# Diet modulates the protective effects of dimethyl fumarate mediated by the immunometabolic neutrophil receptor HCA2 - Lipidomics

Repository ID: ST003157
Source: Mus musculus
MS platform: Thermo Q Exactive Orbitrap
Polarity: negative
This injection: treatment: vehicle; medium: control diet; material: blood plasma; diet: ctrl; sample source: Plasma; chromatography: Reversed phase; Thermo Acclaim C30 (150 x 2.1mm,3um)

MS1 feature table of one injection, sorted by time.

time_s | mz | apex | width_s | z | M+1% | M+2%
1098 | 1038.7950 | 1.1e5 | 17 | 1 | 67 | -
1098 | 666.6449 | 1.1e5 | 14 | 1 | 48 | -
1100 | 868.7454 | 1.3e5 | 10 | 1 | 56 | -
1103 | 862.6146 | 6.6e4 | 10 | - | - | -
1103 | 730.6534 | 4.7e4 | 14 | 1 | 54 | -
1106 | 694.6754 | 1.2e5 | 14 | 1 | 43 | -
1106 | 740.6817 | 1.2e5 | 14 | 1 | 54 | 17
1106 | 1151.8207 | 9.7e4 | 14 | 1 | 92 | 33
1106 | 757.6721 | 3.7e4 | 12 | 1 | 44 | -
1108 | 1011.8177 | 8.4e4 | 18 | 1 | 71 | 38
1108 | 724.6861 | 7.9e4 | 11 | 1 | 43 | -
1108 | 985.8008 | 5.5e4 | 13 | - | - | -
1108 | 770.6917 | 4.0e4 | 11 | 1 | 41 | -
1108 | 1037.7835 | 3.9e4 | 16 | - | - | -
1108 | 692.6596 | 3.9e4 | 13 | 1 | 55 | -
1110 | 988.7794 | 7.0e5 | 13 | 1 | 62 | 28
1110 | 662.6491 | 5.9e5 | 13 | 1 | 48 | 12
1110 | 698.6262 | 3.5e5 | 13 | 1 | 50 | 38
1110 | 1014.7940 | 2.9e5 | 16 | 1 | 62 | -
1110 | 725.6453 | 2.6e5 | 13 | 1 | 47 | 12
1110 | 1056.7659 | 1.5e5 | 13 | 1 | 70 | 34
1110 | 1124.7534 | 8.9e4 | 13 | 1 | 71 | 31
1110 | 1192.7415 | 7.6e4 | 13 | 1 | 65 | 39
1110 | 938.7621 | 7.1e4 | 13 | 1 | 67 | 21
1110 | 1082.7786 | 6.2e4 | 18 | 1 | 67 | -
1110 | 1260.7275 | 5.8e4 | 16 | 1 | 80 | 32
1110 | 1328.7149 | 5.0e4 | 18 | 1 | 74 | 48
1110 | 1396.7025 | 4.4e4 | 18 | 1 | 90 | 38
1112 | 986.7988 | 8.0e4 | 92 | 1 | 29 | -
1112 | 844.7450 | 6.6e4 | 9 | 1 | 59 | -
1112 | 1010.7166 | 5.2e4 | 11 | 1 | 71 | -
1113 | 870.7581 | 3.8e4 | 21 | 1 | 63 | -
1119 | 964.7799 | 1.2e5 | 22 | 1 | 54 | -
1119 | 743.6035 | 8.7e4 | 9 | - | - | -
1119 | 679.5714 | 6.2e4 | 12 | 1 | 43 | -
1122 | 991.7969 | 8.8e4 | 28 | - | - | -
1122 | 945.6805 | 3.6e4 | 9 | - | - | -
1128 | 873.6857 | 7.2e4 | 11 | 1 | 75 | -
1128 | 814.6743 | 5.7e4 | 17 | 1 | 52 | -
1128 | 1032.8095 | 4.5e4 | 14 | 1 | 82 | 55
1131 | 680.6594 | 1.6e5 | 11 | - | - | -
1131 | 505.5010 | 8.9e4 | 11 | - | - | -
1131 | 710.6706 | 8.7e4 | 14 | 1 | 41 | -
1131 | 834.8526 | 6.4e4 | 57 | - | - | -
1131 | 1036.7294 | 5.7e4 | 11 | 1 | 82 | -
1131 | 754.6971 | 4.9e4 | 17 | - | - | -
1131 | 664.6645 | 4.2e4 | 14 | - | - | -
1131 | 1146.8184 | 4.2e4 | 79 | - | - | -
1131 | 929.8442 | 3.6e4 | 75 | - | - | -
1131 | 986.7177 | 3.6e4 | 19 | 1 | 70 | -
1134 | 861.8563 | 4.3e4 | 79 | - | - | -
1134 | 708.6908 | 4.0e4 | 14 | - | - | -
1136 | 738.7020 | 1.1e5 | 11 | 1 | 51 | -
1136 | 784.7083 | 5.4e4 | 11 | 1 | 58 | -
1139 | 722.6712 | 1.7e5 | 11 | 1 | 49 | -
1139 | 676.3990 | 1.5e5 | 45 | 1 | 42 | 39
1139 | 686.4285 | 1.3e5 | 33 | 1 | 43 | -
1139 | 648.3681 | 1.2e5 | 33 | 1 | 39 | 29
1139 | 658.3967 | 9.4e4 | 42 | 1 | 36 | -
1139 | 676.6651 | 9.3e4 | 11 | 1 | 46 | -
1139 | 704.4306 | 7.9e4 | 64 | 1 | 44 | 36
1139 | 714.4596 | 7.0e4 | 45 | - | - | -
1139 | 1008.8044 | 5.2e4 | 16 | 1 | 65 | -
1139 | 732.4620 | 4.8e4 | 60 | 1 | 43 | 40
1139 | 712.6424 | 4.7e4 | 11 | 1 | 52 | -
1139 | 666.3703 | 4.2e4 | 60 | - | - | -
1139 | 742.4909 | 3.9e4 | 75 | - | - | -
1142 | 1040.8092 | 1.7e5 | 13 | 1 | 67 | -
1142 | 1108.7961 | 4.2e4 | 13 | 1 | 60 | -
1144 | 741.8668 | 6.2e4 | 140 | 1 | 37 | -
1144 | 1054.7856 | 4.4e4 | 102 | - | - | -
1144 | 1024.8593 | 4.1e4 | 42 | - | - | -
1147 | 928.8393 | 2.1e5 | 79 | - | - | -
1147 | 874.8671 | 1.9e5 | 89 | - | - | -
1147 | 942.8548 | 1.5e5 | 79 | - | - | -
1147 | 782.8349 | 1.5e5 | 98 | 1 | 18 | 34
1147 | 996.8269 | 1.4e5 | 79 | - | - | -
1147 | 887.7008 | 1.3e5 | 11 | 1 | 74 | -
1147 | 1064.8150 | 8.7e4 | 117 | 1 | 26 | 27
1147 | 796.8504 | 8.2e4 | 97 | 1 | 20 | -
1147 | 864.8384 | 7.6e4 | 97 | - | - | -
1147 | 716.8443 | 6.9e4 | 85 | - | - | -
1147 | 1078.8308 | 6.7e4 | 79 | - | - | -
1147 | 1132.8030 | 5.8e4 | 89 | - | - | -
1147 | 1000.8140 | 5.2e4 | 92 | 1 | 28 | 33
1147 | 956.8714 | 5.0e4 | 78 | - | - | -
1147 | 837.0791 | 4.6e4 | 132 | 1 | 30 | -
1147 | 739.8956 | 4.5e4 | 78 | 1 | 37 | -
1147 | 780.8791 | 4.5e4 | 77 | - | - | -
1147 | 848.8681 | 4.2e4 | 55 | - | - | -
1147 | 672.8615 | 4.1e4 | 85 | - | - | -
1147 | 877.8410 | 4.1e4 | 93 | 1 | 53 | -
1147 | 902.7251 | 4.0e4 | 30 | 1 | 59 | -
1147 | 905.0670 | 4.0e4 | 95 | - | - | -
1147 | 700.9140 | 3.7e4 | 82 | - | - | -
1147 | 916.8563 | 3.7e4 | 56 | - | - | -
1147 | 772.8077 | 3.6e4 | 115 | - | - | -
1150 | 860.8513 | 3.0e5 | 79 | - | - | -
1150 | 806.8789 | 2.4e5 | 78 | 1 | 16 | -
1150 | 850.8229 | 1.2e5 | 94 | 1 | 16 | 43
1150 | 1010.8429 | 1.0e5 | 95 | 1 | 19 | -
1150 | 918.8111 | 1.0e5 | 72 | - | - | -
1150 | 728.8622 | 9.6e4 | 82 | 1 | 16 | 31
1150 | 673.8787 | 8.1e4 | 122 | - | - | -
1150 | 752.9060 | 7.9e4 | 78 | 1 | 17 | -
1150 | 648.8562 | 7.7e4 | 82 | - | - | -
1150 | 932.8264 | 7.1e4 | 89 | - | - | -
1150 | 820.8946 | 6.0e4 | 79 | - | - | -
1150 | 1012.7280 | 6.0e4 | 14 | 1 | 70 | -
1150 | 888.8827 | 5.5e4 | 79 | - | - | -
1150 | 1176.8820 | 5.0e4 | 19 | 1 | 90 | -
1150 | 902.8407 | 4.9e4 | 73 | - | - | -
1150 | 762.8535 | 4.2e4 | 80 | - | - | -
1150 | 712.8916 | 3.9e4 | 122 | - | - | -
1150 | 846.7594 | 3.7e4 | 47 | 1 | 54 | -
1150 | 970.8280 | 3.6e4 | 79 | - | - | -
1152 | 684.9180 | 7.6e4 | 70 | - | - | -
1152 | 918.7196 | 4.2e4 | 27 | 1 | 63 | -
1152 | 626.8764 | 3.9e4 | 69 | - | - | -
1155 | 724.8754 | 5.8e5 | 82 | 1 | 14 | 5
1155 | 792.8632 | 4.3e5 | 79 | 1 | 13 | -
1155 | 738.8911 | 3.0e5 | 82 | - | - | -
1155 | 1016.8077 | 2.3e5 | 17 | 1 | 74 | -
1155 | 714.8470 | 2.0e5 | 98 | - | - | -
1155 | 1042.8233 | 1.3e5 | 24 | 1 | 73 | -
1155 | 698.8755 | 1.1e5 | 75 | - | - | -
1155 | 605.8907 | 1.0e5 | 129 | 1 | 22 | -
1155 | 592.8861 | 9.9e4 | 69 | - | - | -
1155 | 537.9020 | 9.8e4 | 72 | - | - | -
1155 | 660.8744 | 9.5e4 | 82 | - | - | -
1155 | 766.8636 | 7.7e4 | 85 | - | - | -
1155 | 966.7880 | 7.5e4 | 14 | 1 | 70 | -
1155 | 1084.7956 | 6.6e4 | 27 | 1 | 73 | -
1155 | 809.8539 | 4.4e4 | 130 | 1 | 53 | -
1155 | 1152.7820 | 4.1e4 | 17 | 1 | 65 | -
1155 | 704.8193 | 4.0e4 | 79 | - | - | -
1155 | 830.8421 | 3.9e4 | 95 | - | - | -
1155 | 1220.7694 | 3.6e4 | 17 | 1 | 79 | -
1158 | 646.8588 | 2.5e5 | 82 | - | - | -
1158 | 510.8822 | 2.1e5 | 55 | - | - | -
1158 | 657.8911 | 9.4e4 | 80 | - | - | -
1158 | 1447.9662 | 8.5e4 | 16 | 1 | 101 | -
1158 | 768.7105 | 7.3e4 | 14 | 1 | 52 | -
1158 | 568.8416 | 4.4e4 | 81 | - | - | -
1158 | 582.8818 | 4.0e4 | 52 | - | - | -
1161 | 1013.8274 | 7.1e4 | 16 | 1 | 78 | 27
1163 | 598.8547 | 6.2e4 | 69 | - | - | -
1163 | 992.8092 | 5.7e4 | 19 | 1 | 77 | -
1163 | 666.8427 | 5.2e4 | 78 | - | - | -
1163 | 612.8702 | 4.1e4 | 69 | - | - | -
1163 | 1090.8898 | 3.7e4 | 16 | 1 | 85 | -
1166 | 999.7233 | 1.6e5 | 11 | 1 | 77 | 27
1166 | 1018.8216 | 1.4e5 | 28 | 1 | 57 | 22
1166 | 394.8912 | 4.9e4 | 66 | - | - | -
1166 | 398.9514 | 3.9e4 | 55 | - | - | -
1166 | 988.7279 | 3.8e4 | 14 | 1 | 67 | -
1166 | 680.8578 | 3.8e4 | 66 | - | - | -
1169 | 769.0912 | 5.3e4 | 127 | - | - | -
1169 | 632.9265 | 5.0e4 | 124 | - | - | -
1169 | 604.8726 | 4.0e4 | 80 | - | - | -
1169 | 734.8306 | 3.8e4 | 97 | - | - | -
1172 | 564.9377 | 4.7e4 | 69 | - | - | -
1172 | 619.9056 | 4.0e4 | 88 | - | - | -
1172 | 1117.8934 | 4.0e4 | 28 | 1 | 48 | -
1175 | 316.9480 | 1.6e5 | 52 | 1 | 8 | -
1175 | 636.8309 | 4.7e4 | 82 | - | - | -
1175 | 715.4617 | 4.0e4 | 66 | - | - | -
1175 | 594.8826 | 3.7e4 | 52 | - | - | -
1177 | 670.9033 | 3.5e5 | 83 | 1 | 15 | -
1177 | 578.8707 | 2.7e5 | 83 | - | - | -
1177 | 616.9304 | 9.9e4 | 69 | 1 | 14 | -
1177 | 630.8879 | 9.4e4 | 80 | - | - | -
1177 | 994.8251 | 4.8e4 | 14 | 1 | 57 | -
1177 | 644.9037 | 4.1e4 | 75 | - | - | -
1177 | 469.9139 | 3.6e4 | 75 | - | - | -
1180 | 602.9150 | 5.1e5 | 69 | 1 | 12 | 5
1180 | 534.9268 | 3.8e5 | 55 | 1 | 11 | -
1180 | 452.9235 | 3.8e5 | 55 | 1 | 9 | -
1180 | 384.9358 | 1.6e5 | 52 | - | - | -
1180 | 466.9389 | 1.6e5 | 55 | 1 | 10 | -
1180 | 580.8675 | 1.0e5 | 69 | - | - | -
1180 | 565.1267 | 9.1e4 | 63 | 1 | 25 | -
1180 | 633.1145 | 7.4e4 | 57 | - | - | -
1180 | 512.8794 | 7.1e4 | 71 | - | - | -
1180 | 701.1027 | 7.1e4 | 75 | - | - | -
1180 | 524.8981 | 6.7e4 | 69 | - | - | -
1180 | 562.8996 | 5.4e4 | 49 | - | - | -
1180 | 442.8948 | 5.4e4 | 55 | - | - | -
1180 | 658.8923 | 4.1e4 | 47 | - | - | -
1183 | 782.7261 | 4.3e4 | 11 | - | - | -
1183 | 766.7310 | 3.8e4 | 11 | - | - | -
1185 | 548.9425 | 6.6e4 | 55 | - | - | -
1185 | 379.1567 | 5.0e4 | 76 | - | - | -
1185 | 1449.9800 | 4.3e4 | 17 | 1 | 96 | -
1185 | 565.5577 | 4.0e4 | 152 | - | - | -
1185 | 519.1496 | 3.7e4 | 104 | - | - | -
1188 | 1167.9057 | 3.9e4 | 22 | - | - | -
1191 | 533.5306 | 8.2e4 | 11 | 1 | 40 | -
1194 | 1044.8379 | 8.2e4 | 14 | 1 | 65 | -
1194 | 923.7356 | 5.2e4 | 11 | 1 | 66 | -
